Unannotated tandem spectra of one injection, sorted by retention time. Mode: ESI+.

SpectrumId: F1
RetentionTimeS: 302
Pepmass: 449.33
mass | I
345.089 | 9
361.304 | 8
373.372 | 9
375.380 | 20
387.330 | 25
389.335 | 31
403.293 | 9
405.303 | 42
413.210 | 9
417.195 | 100
418.254 | 8
421.312 | 9
431.273 | 64
432.327 | 13
//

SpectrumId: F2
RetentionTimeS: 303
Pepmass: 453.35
mass | I
322.335 | 11
325.164 | 11
365.245 | 7
379.191 | 32
391.397 | 11
393.288 | 37
394.358 | 9
409.403 | 15
421.252 | 91
422.300 | 12
423.453 | 8
425.343 | 9
435.309 | 100
436.330 | 14
//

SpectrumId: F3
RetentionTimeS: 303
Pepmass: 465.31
mass | I
335.236 | 6
361.334 | 7
377.378 | 11
389.197 | 9
391.252 | 22
403.269 | 15
405.294 | 33
407.282 | 5
415.246 | 5
419.327 | 6
421.283 | 33
429.305 | 9
433.252 | 100
447.276 | 61
//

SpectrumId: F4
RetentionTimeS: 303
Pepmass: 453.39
mass | I
322.305 | 15
340.306 | 10
363.374 | 8
377.213 | 9
379.196 | 23
391.220 | 12
393.260 | 28
409.341 | 21
417.303 | 7
421.234 | 86
422.312 | 8
423.368 | 6
435.317 | 100
436.407 | 9
//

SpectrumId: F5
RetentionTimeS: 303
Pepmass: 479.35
mass | I
351.221 | 8
391.263 | 8
403.321 | 8
405.275 | 17
417.300 | 13
419.301 | 32
429.299 | 7
433.166 | 8
435.257 | 34
443.195 | 6
447.286 | 100
449.480 | 6
461.320 | 69
462.190 | 8
//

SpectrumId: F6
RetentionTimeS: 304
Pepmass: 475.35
mass | I
249.178 | 5
362.373 | 27
387.372 | 7
399.384 | 6
401.249 | 14
413.331 | 10
415.284 | 16
429.265 | 6
431.255 | 35
439.423 | 10
443.245 | 81
445.352 | 6
457.333 | 100
458.374 | 17
//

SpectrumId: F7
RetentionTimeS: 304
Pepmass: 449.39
mass | I
317.205 | 8
345.354 | 9
361.194 | 8
373.324 | 10
375.351 | 14
387.281 | 16
389.281 | 34
405.297 | 27
406.301 | 12
417.215 | 100
418.337 | 34
421.325 | 8
431.195 | 62
432.282 | 15
//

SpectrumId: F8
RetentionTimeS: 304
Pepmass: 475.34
mass | I
249.156 | 7
362.353 | 24
387.404 | 10
399.220 | 7
401.274 | 12
413.229 | 11
415.211 | 14
431.349 | 34
439.451 | 8
443.330 | 80
445.320 | 6
447.328 | 8
457.330 | 100
458.422 | 10
//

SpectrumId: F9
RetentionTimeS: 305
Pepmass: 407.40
mass | I
303.076 | 8
319.316 | 12
331.280 | 8
333.299 | 17
345.140 | 10
347.302 | 26
357.252 | 8
363.269 | 31
375.212 | 100
376.352 | 13
377.310 | 8
379.389 | 9
389.332 | 69
390.403 | 16
//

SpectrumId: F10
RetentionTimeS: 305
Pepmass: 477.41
mass | I
373.263 | 8
375.329 | 6
389.349 | 9
401.326 | 7
403.273 | 16
415.327 | 14
417.191 | 29
427.197 | 7
433.265 | 33
441.378 | 9
445.214 | 100
446.331 | 10
459.255 | 71
460.357 | 9
//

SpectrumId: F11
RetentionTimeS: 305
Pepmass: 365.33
mass | I
263.203 | 6
277.269 | 7
291.211 | 16
303.153 | 7
305.176 | 25
306.243 | 9
315.246 | 6
319.314 | 7
321.302 | 20
333.235 | 100
334.219 | 8
337.262 | 7
347.234 | 90
348.368 | 12
//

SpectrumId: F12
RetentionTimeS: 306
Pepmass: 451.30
mass | I
323.334 | 7
363.254 | 8
377.269 | 12
389.284 | 11
391.306 | 28
392.298 | 8
401.242 | 10
405.259 | 6
407.228 | 29
415.247 | 9
419.219 | 100
420.331 | 12
433.278 | 66
434.322 | 13
//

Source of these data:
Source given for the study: uncultured eukaryote
Acquired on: LTQ XL
Preparation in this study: Seawater dissolved organic matter extracted on PPL resin, eluted with methanol; LTQ XL mass spectrometry.
Run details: material: marine dissolved organic matter from seawater; method: LTQ XL; extract: PPL resin solid-phase extraction, methanol eluate; setting: pier seawater
Title: SIO Pierwater Marine DOM extract by PPL Resin
Repository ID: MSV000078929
